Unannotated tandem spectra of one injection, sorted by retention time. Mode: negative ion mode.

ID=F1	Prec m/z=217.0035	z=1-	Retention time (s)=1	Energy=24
peak_mz & Height \\
59.0125 & 100 \\
174.9920 & 49 \\
175.9960 & 3 \\
217.0031 & 45 \\
END

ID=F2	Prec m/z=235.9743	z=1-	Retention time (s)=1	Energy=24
peak_mz & Height \\
59.0125 & 100 \\
191.9833 & 7 \\
207.9523 & 3 \\
END

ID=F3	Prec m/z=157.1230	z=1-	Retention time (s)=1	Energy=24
peak_mz & Height \\
57.0331 & 3 \\
58.0284 & 3 \\
59.0125 & 25 \\
99.9245 & 4 \\
100.9325 & 8 \\
113.0599 & 4 \\
113.0963 & 10 \\
113.9248 & 6 \\
115.9197 & 28 \\
116.9273 & 9 \\
139.0755 & 4 \\
157.1228 & 100 \\
END

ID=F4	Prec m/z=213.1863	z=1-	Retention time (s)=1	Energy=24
peak_mz & Height \\
59.0124 & 9 \\
76.0306 & 5 \\
78.9576 & 19 \\
79.9262 & 6 \\
168.9208 & 7 \\
168.9889 & 7 \\
169.1590 & 6 \\
180.8598 & 7 \\
213.1858 & 100 \\
END

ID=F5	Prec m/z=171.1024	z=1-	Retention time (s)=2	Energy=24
peak_mz & Height \\
127.1119 & 29 \\
153.0915 & 15 \\
171.1023 & 100 \\
END

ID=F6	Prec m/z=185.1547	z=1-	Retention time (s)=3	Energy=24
peak_mz & Height \\
58.0283 & 13 \\
59.0125 & 16 \\
61.9258 & 10 \\
141.0917 & 18 \\
159.0142 & 14 \\
183.1384 & 25 \\
185.1539 & 100 \\
END

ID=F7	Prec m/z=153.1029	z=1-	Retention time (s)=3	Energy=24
peak_mz & Height \\
57.0333 & 35 \\
59.0125 & 57 \\
65.9971 & 57 \\
67.0288 & 28 \\
81.0444 & 49 \\
83.1198 & 21 \\
95.0602 & 100 \\
109.0398 & 29 \\
127.9326 & 22 \\
151.0875 & 37 \\
153.1026 & 51 \\
END

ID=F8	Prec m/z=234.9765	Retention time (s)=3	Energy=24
peak_mz & Height \\
59.0125 & 100 \\
191.9833 & 8 \\
207.9523 & 4 \\
END

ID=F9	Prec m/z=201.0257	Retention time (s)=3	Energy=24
peak_mz & Height \\
59.0125 & 100 \\
73.8815 & 4 \\
78.9578 & 4 \\
116.9277 & 13 \\
157.0351 & 12 \\
199.1336 & 15 \\
199.1698 & 32 \\
201.0255 & 23 \\
END

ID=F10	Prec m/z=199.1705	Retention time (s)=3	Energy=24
peak_mz & Height \\
59.0124 & 14 \\
126.9106 & 6 \\
131.0770 & 6 \\
199.1701 & 100 \\
END

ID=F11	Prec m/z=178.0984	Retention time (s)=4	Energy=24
peak_mz & Height \\
59.0125 & 100 \\
71.0926 & 4 \\
73.0527 & 4 \\
78.9575 & 14 \\
83.0236 & 5 \\
89.9244 & 9 \\
90.9222 & 6 \\
90.9323 & 10 \\
91.9196 & 9 \\
92.0729 & 4 \\
92.9277 & 15 \\
93.0079 & 5 \\
96.9685 & 43 \\
108.0552 & 5 \\
120.0557 & 20 \\
149.0702 & 7 \\
178.0983 & 39 \\
END

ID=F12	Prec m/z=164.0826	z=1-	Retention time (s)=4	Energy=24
peak_mz & Height \\
81.0104 & 28 \\
83.0238 & 42 \\
88.0630 & 31 \\
90.9224 & 71 \\
94.9514 & 33 \\
96.9682 & 100 \\
106.0396 & 49 \\
115.9199 & 59 \\
118.9232 & 31 \\
121.0278 & 71 \\
138.0554 & 58 \\
162.0181 & 35 \\
164.0824 & 59 \\
END

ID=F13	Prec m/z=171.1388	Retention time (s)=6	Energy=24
peak_mz & Height \\
63.0308 & 8 \\
83.0235 & 11 \\
89.0233 & 19 \\
109.0184 & 9 \\
125.0961 & 14 \\
127.1118 & 34 \\
130.0398 & 9 \\
171.1386 & 100 \\
END

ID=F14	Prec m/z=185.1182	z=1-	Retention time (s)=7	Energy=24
peak_mz & Height \\
59.0127 & 14 \\
124.0749 & 11 \\
141.0913 & 17 \\
145.9956 & 14 \\
153.8154 & 13 \\
166.8057 & 15 \\
183.1021 & 19 \\
185.1180 & 100 \\
END

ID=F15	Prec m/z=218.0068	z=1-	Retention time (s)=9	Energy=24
peak_mz & Height \\
59.0125 & 100 \\
174.9921 & 50 \\
175.9958 & 4 \\
218.0074 & 3 \\
END

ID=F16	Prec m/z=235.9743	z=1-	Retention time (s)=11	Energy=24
peak_mz & Height \\
59.0125 & 100 \\
191.9837 & 6 \\
207.9521 & 3 \\
235.9742 & 3 \\
END

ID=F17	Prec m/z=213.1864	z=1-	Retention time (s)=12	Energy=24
peak_mz & Height \\
58.9984 & 4 \\
59.0124 & 17 \\
78.9579 & 12 \\
168.9205 & 12 \\
169.1584 & 6 \\
180.8587 & 12 \\
213.1860 & 100 \\
END

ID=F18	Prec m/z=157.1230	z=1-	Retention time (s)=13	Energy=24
peak_mz & Height \\
59.0125 & 18 \\
81.9883 & 3 \\
92.0731 & 4 \\
100.9321 & 9 \\
111.1369 & 3 \\
113.0958 & 8 \\
113.9253 & 5 \\
115.9197 & 29 \\
116.9273 & 4 \\
130.0403 & 8 \\
139.0752 & 3 \\
155.1052 & 4 \\
157.1227 & 100 \\
END

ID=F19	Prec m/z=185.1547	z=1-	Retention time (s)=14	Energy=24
peak_mz & Height \\
59.0568 & 9 \\
112.0253 & 10 \\
141.0913 & 12 \\
141.1283 & 12 \\
159.0139 & 19 \\
185.1544 & 100 \\
END

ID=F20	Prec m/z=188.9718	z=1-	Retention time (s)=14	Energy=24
peak_mz & Height \\
59.0125 & 21 \\
105.0444 & 9 \\
159.0142 & 39 \\
160.9757 & 100 \\
163.0869 & 11 \\
187.1339 & 14 \\
188.9721 & 12 \\
END

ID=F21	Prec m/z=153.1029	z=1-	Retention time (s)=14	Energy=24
peak_mz & Height \\
59.0124 & 54 \\
65.9972 & 69 \\
81.0445 & 54 \\
82.0395 & 23 \\
95.0602 & 100 \\
96.0558 & 44 \\
109.0396 & 34 \\
153.1024 & 65 \\
END

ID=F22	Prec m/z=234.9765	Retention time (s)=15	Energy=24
peak_mz & Height \\
59.0125 & 100 \\
191.9836 & 8 \\
207.9525 & 5 \\
END

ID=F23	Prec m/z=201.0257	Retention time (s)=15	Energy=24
peak_mz & Height \\
59.0125 & 100 \\
68.9587 & 4 \\
78.9580 & 6 \\
89.0424 & 4 \\
92.0735 & 4 \\
116.9276 & 10 \\
157.0348 & 14 \\
159.8932 & 6 \\
199.1336 & 7 \\
199.1704 & 38 \\
201.0253 & 30 \\
END

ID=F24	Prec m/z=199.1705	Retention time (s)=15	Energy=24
peak_mz & Height \\
59.0124 & 13 \\
62.0490 & 5 \\
78.9578 & 6 \\
116.0720 & 7 \\
199.1701 & 100 \\
END

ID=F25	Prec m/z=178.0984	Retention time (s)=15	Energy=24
peak_mz & Height \\
58.0867 & 4 \\
59.0125 & 100 \\
68.9151 & 3 \\
78.9575 & 6 \\
89.9244 & 11 \\
90.9221 & 7 \\
90.9321 & 18 \\
91.9200 & 12 \\
92.9278 & 17 \\
96.9685 & 41 \\
106.0400 & 5 \\
109.0400 & 5 \\
120.0560 & 23 \\
149.0714 & 5 \\
178.0984 & 51 \\
END

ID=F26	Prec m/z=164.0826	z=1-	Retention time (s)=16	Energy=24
peak_mz & Height \\
59.0124 & 53 \\
78.9576 & 34 \\
90.9224 & 36 \\
96.9683 & 100 \\
105.0448 & 71 \\
105.9984 & 31 \\
106.0396 & 39 \\
117.9454 & 41 \\
118.9236 & 72 \\
121.0290 & 53 \\
138.0553 & 69 \\
164.0827 & 93 \\
END

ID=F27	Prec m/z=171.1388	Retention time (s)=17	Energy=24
peak_mz & Height \\
54.0395 & 8 \\
59.0125 & 18 \\
71.0488 & 17 \\
73.9836 & 11 \\
89.0231 & 30 \\
127.0758 & 12 \\
127.1120 & 42 \\
129.0136 & 10 \\
168.9888 & 13 \\
171.1388 & 100 \\
END

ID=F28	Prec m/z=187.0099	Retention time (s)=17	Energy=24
peak_mz & Height \\
59.0124 & 48 \\
64.0851 & 16 \\
66.9049 & 13 \\
125.0964 & 19 \\
159.0146 & 100 \\
185.1176 & 62 \\
185.1546 & 88 \\
187.0099 & 28 \\
END

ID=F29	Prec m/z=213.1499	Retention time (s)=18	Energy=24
peak_mz & Height \\
59.0124 & 50 \\
78.9576 & 61 \\
96.9084 & 16 \\
117.9064 & 17 \\
168.9200 & 40 \\
179.8582 & 26 \\
180.8587 & 35 \\
213.1523 & 100 \\
END

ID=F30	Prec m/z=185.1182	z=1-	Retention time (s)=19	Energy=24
peak_mz & Height \\
50.9922 & 13 \\
59.0124 & 15 \\
115.8594 & 12 \\
170.9559 & 15 \\
174.9236 & 15 \\
185.1182 & 100 \\
END

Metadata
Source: Homo sapiens
Mass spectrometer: Thermo Q Exactive Orbitrap
Preparation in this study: Cells extracted with cold methanol (2e6 cells/mL), 30 min at -20C, clarified by centrifugation. Reversed-phase UPLC HSS T3, Q Exactive Orbitrap, top10 DDA, positive and negative modes; LipidSearch.
Sample: material: cultured cells; strain: mobilized peripheral blood CD34+ cells; group: mPB-CD34+; chromatography: Reversed phase; ACQUITY UPLC HSS T3 (150 x 2.1mm,1.8um)
Data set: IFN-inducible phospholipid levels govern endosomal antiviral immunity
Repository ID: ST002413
